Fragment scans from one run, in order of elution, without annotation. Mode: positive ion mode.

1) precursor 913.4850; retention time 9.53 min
125.0216 13
133.0915 8
272.7956 9
445.2837 9
455.9597 9
459.2577 9
516.0416 17
556.8345 16
561.8171 12
578.3934 9
651.3931 9
692.3073 12
745.3587 10
781.0718 8
797.6382 8
869.8342 11
870.3398 14
872.5099 24
891.2977 9
896.3038 10
896.5024 9
913.4824 999

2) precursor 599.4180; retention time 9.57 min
85.1020 129
87.0484 56
89.0611 708
90.0658 79
95.0899 31
99.1148 45
117.0878 79
133.0878 999
141.1612 90
141.1686 48
177.1049 150
177.1125 502
191.7734 31
221.1380 80
308.1089 33
321.2404 74
409.7135 114
471.2669 38
473.0591 61
558.2308 34
559.2736 54
560.8388 34

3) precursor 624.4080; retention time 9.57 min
161.1227 660
175.1003 500
184.0731 403
236.0424 403
239.1498 354
307.1541 451
356.1327 660
411.2291 451
422.1876 338
469.2867 773
480.5890 354
494.1990 451
508.0813 387
509.5128 467
519.2919 500
519.3722 435
524.2388 403
569.8176 999
572.3318 338
585.3172 387
606.3196 467
607.1317 403

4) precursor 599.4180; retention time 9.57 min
71.0877 109
85.1027 42
85.1115 47
87.0433 28
89.0617 556
90.0655 32
131.0735 39
133.0865 999
133.0949 272
134.0971 25
139.1505 34
141.1628 155
151.0997 24
162.0995 22
177.1132 180
221.1334 46
221.1463 153
274.2487 26
321.2346 30
415.2577 43
459.2838 55
581.2891 37

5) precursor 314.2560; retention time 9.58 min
81.0664 215
91.0533 999
92.0628 338
128.0673 277
133.1070 215
136.1274 238
140.1149 453
157.0271 169
159.1044 231
159.1143 254
181.1092 200
181.1368 369
187.1474 284
190.1384 231
196.0962 269
201.1238 169
237.0930 208
241.1117 315
256.2113 192
259.1375 223
280.2368 223
314.2563 192

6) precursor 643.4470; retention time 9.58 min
71.0872 87
85.1025 80
89.0562 411
89.0621 326
99.1213 99
101.0653 102
117.0926 88
133.0872 999
133.0969 323
141.1628 73
141.1729 66
175.0987 170
175.1144 104
177.1119 261
177.1177 113
221.1353 65
322.8827 83
348.2865 56
354.8958 94
371.2461 70
396.0716 60
602.3148 60

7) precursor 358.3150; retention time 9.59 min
123.1193 407
137.0950 296
144.0027 271
172.9739 308
204.1692 296
204.1785 259
209.1028 308
224.2395 370
225.1690 469
236.0719 370
266.2882 752
272.2464 308
276.2646 999
277.2772 284
285.1132 308
286.1860 271
294.1029 321
317.1880 308
317.2065 518
319.2198 284
342.1788 296
344.2002 296

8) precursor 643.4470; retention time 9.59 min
71.0846 35
85.0982 33
87.0411 30
87.0472 31
89.0603 698
91.0742 43
131.0662 41
133.0886 999
134.0889 49
135.1088 25
141.1641 123
166.1096 45
177.1139 154
178.1166 40
221.1388 44
221.1507 57
222.1507 91
239.1635 50
353.2285 30
379.2509 27
473.1701 31
494.2137 33

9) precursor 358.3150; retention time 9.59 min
109.1097 566
165.1269 416
174.1350 966
206.1180 333
221.1157 350
223.1684 333
229.1456 400
231.1990 350
232.9101 333
253.1922 367
261.1205 583
263.1643 333
272.0924 316
276.2667 367
276.9026 500
309.1946 400
317.1895 999
319.2294 832
327.1324 316
340.3777 333
341.2208 333
347.2419 416

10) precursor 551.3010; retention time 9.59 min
100.9890 243
135.0872 290
153.1299 162
263.1594 122
278.8374 263
286.7028 162
323.1571 135
324.1711 128
349.2143 135
357.2027 182
358.1572 304
372.1782 122
386.2472 122
423.2840 122
467.3042 155
484.2756 122
490.4019 128
511.2550 175
511.3094 634
524.9701 122
534.3624 142
551.3060 999

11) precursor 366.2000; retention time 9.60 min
113.0608 317
120.9558 179
135.0777 139
147.1258 159
180.9090 132
195.1313 132
199.0953 145
209.0052 152
227.0916 132
231.1523 165
233.1218 179
235.0936 139
261.1380 165
284.1966 159
302.1972 132
320.2531 205
324.1976 588
324.9775 198
325.2003 914
325.2139 999
325.2260 389
325.9930 298

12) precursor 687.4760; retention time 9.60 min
89.0613 699
89.0682 119
117.0927 47
133.0838 999
133.0935 341
134.0872 76
154.0988 51
173.8188 52
177.1058 177
177.1161 238
185.1852 51
221.1452 133
307.1475 69
421.2306 54
450.9410 67
469.3032 61
579.3743 47
599.4362 67
620.7176 52
643.4856 51
647.3759 74
670.3995 47

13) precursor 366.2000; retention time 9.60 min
67.0568 66
95.0865 117
95.0923 85
112.1117 226
113.1120 138
115.0004 61
119.0812 74
143.0866 114
147.0785 66
211.1476 90
221.1426 64
265.0447 56
279.1691 284
283.1266 64
284.0411 58
324.1978 229
324.2122 101
325.1736 157
325.2079 999
326.2129 175
350.2742 66
360.4085 64

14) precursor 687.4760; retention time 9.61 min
85.1058 147
87.0496 56
89.0605 812
117.0898 109
123.0891 53
133.0852 999
134.0906 51
141.1654 107
141.1707 63
161.1171 47
175.0983 51
177.1112 186
177.1200 235
177.1308 62
178.1153 45
179.1442 50
195.1276 45
223.1562 110
327.2128 64
355.7298 65
459.2752 46
630.3192 63

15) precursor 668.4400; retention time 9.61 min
89.0605 558
125.0927 418
269.0373 465
287.1609 488
302.0613 441
308.8553 488
323.1950 581
354.7733 488
367.1441 465
370.9165 581
450.2018 465
473.2156 441
543.2679 651
546.9248 441
582.2881 860
610.8873 558
623.3619 999
627.0447 558
627.1088 441
640.3978 511
651.3257 465
651.3998 441

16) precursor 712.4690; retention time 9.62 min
175.1528 410
186.1132 375
249.9170 321
325.2422 999
339.1712 428
357.1550 410
427.1499 339
439.6953 375
456.3026 446
504.1894 410
512.1132 375
544.1848 321
580.0995 571
618.3560 321
635.9838 838
648.9810 321
672.1815 589
672.9760 357
681.8395 375
700.1838 357
706.3829 339
706.7061 357

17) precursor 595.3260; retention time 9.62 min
127.1119 675
139.0417 540
183.1058 756
264.1960 594
284.9797 999
295.8764 648
305.1638 702
323.2032 729
327.0162 702
344.2585 621
373.2315 621
429.0055 648
449.2931 675
469.0587 702
511.7439 702
515.2994 891
528.3225 972
537.3257 783
539.2939 999
561.2384 756
567.3096 567
579.3402 594

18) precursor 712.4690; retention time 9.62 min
167.0713 454
200.1205 545
203.0437 613
232.1530 749
269.0546 613
301.1399 477
340.1664 454
396.2367 613
407.2177 477
416.2627 477
421.2346 999
433.2673 500
447.2510 522
469.2583 681
487.1748 590
522.5459 636
547.3279 500
572.3442 545
609.9863 522
630.8748 568
640.2703 568
673.2653 477

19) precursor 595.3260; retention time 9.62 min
82.0706 57
99.9928 76
100.9939 57
117.0925 65
132.0359 60
133.0923 51
145.1237 54
297.1864 54
309.7440 92
337.1173 51
371.2590 57
401.2552 65
409.3100 81
427.2021 100
440.7619 54
453.1350 103
476.1880 60
537.2604 208
572.3238 143
577.3690 54
584.7131 89
595.3206 999

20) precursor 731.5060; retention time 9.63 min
85.1018 63
87.0438 101
89.0604 676
117.0896 60
133.0859 999
133.0961 284
134.0874 94
134.0933 64
141.1631 116
177.1061 141
177.1166 527
221.1361 159
223.1551 55
266.1673 72
395.2195 88
397.2433 94
465.3651 52
483.2155 62
591.3970 59
648.3586 56
691.3841 56
712.4554 55

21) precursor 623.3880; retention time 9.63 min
109.1090 28
323.1982 999
324.1996 126
623.3799 37

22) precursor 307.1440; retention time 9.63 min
83.0922 775
89.0576 388
107.0817 477
111.0081 507
115.0586 403
121.1023 492
135.1217 537
137.0256 388
147.1187 999
150.0896 373
159.1159 418
177.1669 403
198.1495 403
232.1276 418
238.1693 731
246.1361 462
247.1563 552
249.1203 418
251.1032 462
257.2348 641
276.1717 522
290.1305 567

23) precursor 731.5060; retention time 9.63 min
85.0977 71
89.0535 91
89.0586 360
89.0657 224
115.0839 58
117.0889 94
131.0727 54
133.0871 999
134.0887 75
141.1595 85
141.1682 68
175.0962 53
177.1160 370
221.1425 146
221.1531 75
265.1651 88
273.2478 58
274.2464 114
429.2638 56
503.3171 96
591.3604 93
685.3599 72

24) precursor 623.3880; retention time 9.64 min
120.0496 22
138.0674 25
223.9765 38
263.1689 22
288.9108 21
319.2245 21
321.2335 23
323.1978 999
324.2102 218
343.1229 25
356.1349 23
414.1918 21
437.2055 37
465.1830 24
481.1721 28
482.3822 23
519.2902 33
540.9528 24
542.9254 29
543.2520 22
578.3937 40
601.4064 35

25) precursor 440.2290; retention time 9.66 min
73.0279 205
89.0595 358
102.0684 449
131.0754 198
133.0887 999
139.1048 228
145.0303 327
184.1843 396
201.1565 282
226.9531 213
237.1174 342
243.1041 259
257.1348 205
257.1817 213
303.1099 320
331.1656 198
337.2409 289
338.1877 221
383.2635 251
388.3528 289
412.2354 228
413.1978 411

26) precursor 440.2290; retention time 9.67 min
87.0482 221
89.0613 999
95.0879 221
102.0617 298
102.0687 721
123.1194 461
124.0947 557
133.0836 519
155.1001 365
168.1022 327
173.1117 240
179.1496 336
189.0562 413
233.0737 413
246.1055 230
265.1995 230
279.2226 250
313.1118 490
395.2119 230
399.2043 461
399.2613 307
405.1427 230

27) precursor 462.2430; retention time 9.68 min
80.0568 208
85.1045 282
102.0648 282
102.0723 858
111.0745 454
124.0819 490
126.1120 208
133.0842 576
177.1140 656
208.1261 294
217.0502 231
256.1501 215
261.0469 999
317.2519 257
327.2723 227
335.2098 331
352.1925 276
374.2469 502
427.2233 374
430.2680 215
432.2858 215
441.2596 600

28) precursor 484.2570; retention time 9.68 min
87.0461 528
124.0807 850
133.0881 620
143.0871 321
155.0937 344
219.1082 310
233.0711 666
259.1640 287
278.1102 379
287.1714 459
349.1919 299
361.1567 861
403.3464 390
406.3123 551
421.3219 344
427.2164 762
440.2404 999
443.2908 333
454.2815 321
462.2562 551
462.7680 448
467.3293 390

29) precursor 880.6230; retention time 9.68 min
85.1036 11
89.0596 36
131.0706 10
133.0860 68
141.1588 11
141.1649 10
175.0955 13
177.1142 45
219.1289 36
221.1403 45
223.1660 10
273.2405 12
273.2521 25
309.1977 15
397.2404 10
723.4422 11
724.4355 10
863.5635 28
863.6010 185
864.5833 32
864.6083 86
880.6207 999

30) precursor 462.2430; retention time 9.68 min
58.0424 993
80.0596 193
89.0575 881
89.0620 447
107.9683 310
111.0787 187
133.0840 999
139.0148 251
146.0919 345
151.1025 263
161.1199 222
177.1163 655
232.1402 345
261.0567 483
292.1769 310
301.1346 216
345.0054 286
363.3153 263
380.0431 210
418.7455 637
421.2581 269
444.3155 228

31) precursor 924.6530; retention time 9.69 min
73.0675 19
85.1027 20
87.0421 26
89.0646 26
131.0685 19
133.0873 67
133.0938 19
159.0991 17
175.1014 34
177.1103 47
221.1327 18
221.1422 28
253.1505 20
397.2394 18
529.3150 16
643.3909 17
767.4634 30
907.6215 112
907.6465 29
908.6322 63
917.0041 17
924.6458 999

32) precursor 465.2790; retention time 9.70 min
85.1033 272
89.0597 319
114.0837 795
121.9524 193
122.0697 244
123.0849 165
133.0838 552
144.0735 244
160.1051 176
177.1149 193
210.0835 329
210.1147 142
253.1359 295
267.1588 312
289.1284 142
291.1972 142
351.0309 136
365.2545 312
376.3187 999
394.2047 307
435.2201 244
437.2598 301

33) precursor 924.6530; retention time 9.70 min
89.0638 90
117.0882 108
133.0805 106
133.0878 234
177.1130 289
221.1413 131
223.1608 135
265.1757 106
266.1813 72
309.1968 181
383.1989 90
397.2494 133
403.2034 79
481.2307 84
485.3103 97
529.3282 79
591.3757 97
630.6830 74
670.2000 79
802.9908 92
907.6212 999
908.6223 291

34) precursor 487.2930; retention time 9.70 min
89.0609 523
89.0644 218
117.0890 278
133.0883 701
144.0765 814
166.0888 337
174.0687 218
221.1402 199
284.0915 245
289.1665 271
298.1036 390
324.1711 192
343.0123 232
364.8992 218
365.1560 999
383.1703 404
388.2724 271
408.2784 271
454.2792 258
465.2922 199
469.3139 225
487.2961 688

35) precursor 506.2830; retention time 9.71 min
73.0324 218
89.0628 458
102.0618 126
122.0630 89
124.0816 146
129.0523 100
133.0887 999
146.1014 86
155.1016 389
175.1517 129
177.1109 189
295.2343 80
297.1374 72
337.0619 132
376.6740 92
437.2412 103
465.2977 80
467.1097 160
476.8161 74
484.2805 163
484.7936 117
506.2852 169

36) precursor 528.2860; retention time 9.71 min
85.1045 98
89.0587 175
89.0639 171
102.0662 198
133.0841 639
133.0991 101
137.0614 98
146.0932 139
177.1202 148
355.0945 98
365.1679 178
412.0366 112
440.7570 98
441.0015 98
484.2739 204
498.3081 885
498.8169 320
499.3149 127
506.2708 187
506.2897 999
506.7951 198
528.2812 178

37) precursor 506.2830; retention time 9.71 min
89.0597 999
89.0673 710
117.0868 188
128.0282 171
133.0829 757
133.0913 192
145.1045 150
155.1117 303
161.1208 124
168.1106 145
177.1133 556
185.0567 124
235.0208 154
246.1940 252
295.0747 167
304.2408 137
305.0746 218
313.1598 124
319.0876 334
321.0708 154
383.1269 184
432.2185 132

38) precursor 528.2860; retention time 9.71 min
89.0572 652
89.0661 199
90.0615 217
102.0698 549
133.0847 999
146.0917 223
155.0934 213
155.1000 228
175.0980 272
175.1086 217
177.1114 362
203.1268 181
221.1373 235
282.1419 181
285.1563 217
317.1020 235
446.2183 350
475.3553 187
484.2672 248
498.8015 266
506.8116 294
526.3088 302

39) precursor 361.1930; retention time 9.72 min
111.0081 214
129.0182 999
130.0217 27
139.0030 113
185.0803 74

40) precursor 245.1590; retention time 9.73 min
77.0400 25
81.0727 30
91.0530 64
91.0598 47
93.0680 141
94.0764 27
105.0785 29
109.0654 32
109.0994 32
109.1064 85
110.1119 39
121.0642 999
121.0706 365
122.0688 47
133.1035 25
145.1038 20
157.1025 33
157.1086 25
185.1323 27
189.1352 21

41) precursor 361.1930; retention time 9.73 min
111.0079 254
129.0181 999
130.0245 42
139.0036 140
185.0814 48

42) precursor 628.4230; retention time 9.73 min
325.2136 999
326.2175 881
327.2215 85

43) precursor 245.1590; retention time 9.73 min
77.0389 61
78.0459 32
88.0414 33
91.0544 168
93.0702 114
105.0709 39
109.1026 104
118.0760 25
121.0648 999
122.0667 45
122.0725 31
129.0690 29
131.0836 32
131.0917 44
132.0116 24
142.0752 26
147.0984 26
157.0952 27
157.1068 161
161.0985 27
171.1242 43
179.0023 28

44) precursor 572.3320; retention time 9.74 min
87.0478 58
89.0561 66
89.0615 235
99.1163 52
102.0652 55
124.0862 89
133.0901 237
134.0971 66
146.0934 81
157.0422 54
177.1109 66
198.0184 117
217.1645 76
221.1489 66
236.2066 60
292.0752 54
543.3303 76
543.3666 66
550.8159 51
550.8317 52
554.3772 59
572.3351 999

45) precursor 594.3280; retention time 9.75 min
89.0586 434
102.0663 165
117.0875 124
124.0768 121
124.0873 210
131.0738 143
133.0856 999
133.0943 217
134.0926 257
155.0977 184
177.1029 127
190.1169 114
201.0505 200
219.1364 149
351.1806 235
462.2936 181
528.1501 124
550.3190 149
564.8310 175
572.3257 423
572.3549 238
572.8286 264

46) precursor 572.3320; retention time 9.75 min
72.0860 57
80.0505 91
85.1040 69
89.0602 218
89.0657 91
102.0693 194
133.0817 153
133.0911 458
149.1300 62
160.1129 81
177.1112 153
186.9352 57
269.0724 62
326.2224 72
335.2472 105
354.1299 62
462.2590 77
514.1183 79
531.3663 67
536.2686 74
554.3234 103
572.3328 999

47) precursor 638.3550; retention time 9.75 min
89.0602 339
90.0720 86
133.0875 305
146.0917 111
152.0736 311
177.1096 361
221.1455 231
223.1607 89
325.2133 136
327.2086 139
371.9129 108
441.0327 222
539.2493 271
591.6151 105
598.4624 108
608.3694 302
608.8628 120
608.8853 269
609.3623 117
609.8832 145
616.3625 999
616.8531 657

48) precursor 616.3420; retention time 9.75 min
73.0342 297
89.0601 440
102.0651 110
102.0696 143
119.0265 110
124.0773 150
133.0861 580
146.1011 103
155.1052 165
177.1105 162
177.1184 457
221.1332 172
272.0500 106
354.1896 103
485.2694 231
501.2903 121
513.3614 103
529.1154 103
586.3637 238
594.3421 999
594.3729 429
594.8407 568

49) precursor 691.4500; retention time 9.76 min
87.0497 143
89.0588 416
121.0643 184
131.0744 204
133.0825 504
133.0896 900
165.0936 166
175.0971 149
177.1153 410
199.1218 261
221.1340 699
221.1519 176
233.1884 210
277.2170 999
319.2262 149
343.2159 160
371.2278 201
646.3543 182
648.4406 154
660.8815 262
661.8851 151
691.4493 261

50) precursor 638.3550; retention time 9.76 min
89.0615 337
133.0813 469
133.0905 256
133.0982 225
134.0553 181
134.0716 104
135.1065 104
156.1024 101
177.1022 98
177.1092 188
223.1262 101
255.1627 121
326.2245 95
381.1154 95
457.2077 95
586.8504 124
608.3668 136
608.3949 121
608.8778 255
616.3530 999
616.8435 150
616.8680 327

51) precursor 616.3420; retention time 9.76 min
87.0424 261
89.0608 764
102.0793 228
117.0946 188
131.0678 302
133.0837 255
165.1263 194
177.1128 274
199.1325 329
205.0948 208
292.1254 329
301.0837 188
338.2087 235
390.9568 215
409.7041 241
457.9767 188
507.1579 248
511.8122 181
572.8220 288
576.2165 201
594.3375 999
594.8337 550

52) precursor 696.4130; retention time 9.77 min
177.1147 999

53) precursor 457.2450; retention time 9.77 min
60.0490 392
83.0270 885
105.0680 301
107.0835 265
119.0536 329
167.1168 316
173.0843 442
185.1276 304
225.0500 999
258.8232 354
259.0338 961
267.1807 417
291.2014 265
301.1791 961
325.1301 278
358.1549 430
368.2398 278
399.1717 316
417.1579 455
419.1585 316
421.2391 291
439.3086 442

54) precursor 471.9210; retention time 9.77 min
81.0672 257
89.0590 257
129.0611 237
169.1005 247
226.1228 999
232.0936 406
262.8143 257
264.0694 400
349.1379 495
349.1772 821
379.3029 257
382.8843 396
388.2911 277
395.2767 366
396.1340 910
409.3057 346
425.4010 267
431.2574 257
432.2814 277
455.2731 312
456.4280 277
462.7795 247

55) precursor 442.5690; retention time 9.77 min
69.0716 450
121.0999 411
123.1181 411
142.0238 470
160.9917 450
206.1268 705
207.1286 725
245.1497 450
270.2819 509
275.1050 666
298.1858 588
303.1354 490
320.1975 450
323.2532 509
327.2697 529
357.1783 450
396.2695 803
402.1792 764
402.2792 999
413.2555 823
420.7355 529
425.2405 666

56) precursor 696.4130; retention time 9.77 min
133.0833 5
192.1392 10
696.4232 999

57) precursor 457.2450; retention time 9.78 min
89.0584 632
121.0305 897
135.0854 632
136.1290 591
187.1562 571
209.1776 816
237.0361 510
284.8291 795
313.1758 693
315.2485 775
325.8615 530
328.2416 530
351.2325 795
355.1569 652
357.2081 999
371.2112 510
375.8194 693
387.2987 510
391.9652 612
421.3151 979
429.1943 714
454.1880 510

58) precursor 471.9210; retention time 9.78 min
85.1068 999
98.0694 555
121.0634 518
131.0876 462
163.0151 555
222.0121 610
233.1797 481
243.1388 500
263.1320 444
264.0688 444
267.1398 610
288.2377 425
295.1847 425
313.1983 629
343.8561 481
355.2547 592
361.2527 721
363.1671 573
379.0612 684
390.2020 925
432.1942 795
466.3221 444

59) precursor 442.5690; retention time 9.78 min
98.9223 659
122.1047 522
145.0869 749
151.1160 795
157.1049 772
163.0361 545
169.0876 613
198.1355 500
198.9731 613
211.1514 636
227.1433 636
259.0871 818
273.1651 999
273.1801 681
308.1698 500
357.2015 749
360.2214 840
401.1877 659
402.1174 545
402.1776 749
425.2964 568
425.3499 500

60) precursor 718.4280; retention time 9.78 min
89.0633 7
133.0881 6
718.4373 999

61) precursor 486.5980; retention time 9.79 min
102.0704 212
133.0931 272
175.0792 280
187.1566 386
299.2057 386
312.3002 220
325.2308 257
331.1505 212
365.1439 999
371.1685 348
402.2163 333
414.1952 310
420.7407 477
433.3333 363
434.1502 227
442.2458 233
445.2306 356
445.3022 356
447.2530 295
456.7703 295
464.2507 333
477.8198 227

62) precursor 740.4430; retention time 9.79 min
133.0821 11
210.1022 6
418.2425 7
439.2979 5
521.3068 6
689.4900 7
696.4011 10
699.3882 5
740.4503 999

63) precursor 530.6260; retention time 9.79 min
89.0609 312
136.0509 363
143.0846 389
199.1000 337
201.1753 999
259.1389 350
278.2253 454
289.0768 312
315.1822 779
366.1618 947
445.2371 376
451.2652 571
458.1615 337
461.2840 740
471.9278 363
491.2484 480
496.3558 428
501.2943 389
508.2846 454
513.3149 545
514.3655 350
515.9612 662

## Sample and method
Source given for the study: cover crops
Preparation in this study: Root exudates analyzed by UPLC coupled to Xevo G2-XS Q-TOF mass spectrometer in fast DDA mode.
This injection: material: root exudate
Data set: CoverCrop RootExudates LCMS/MS DDA
Accession: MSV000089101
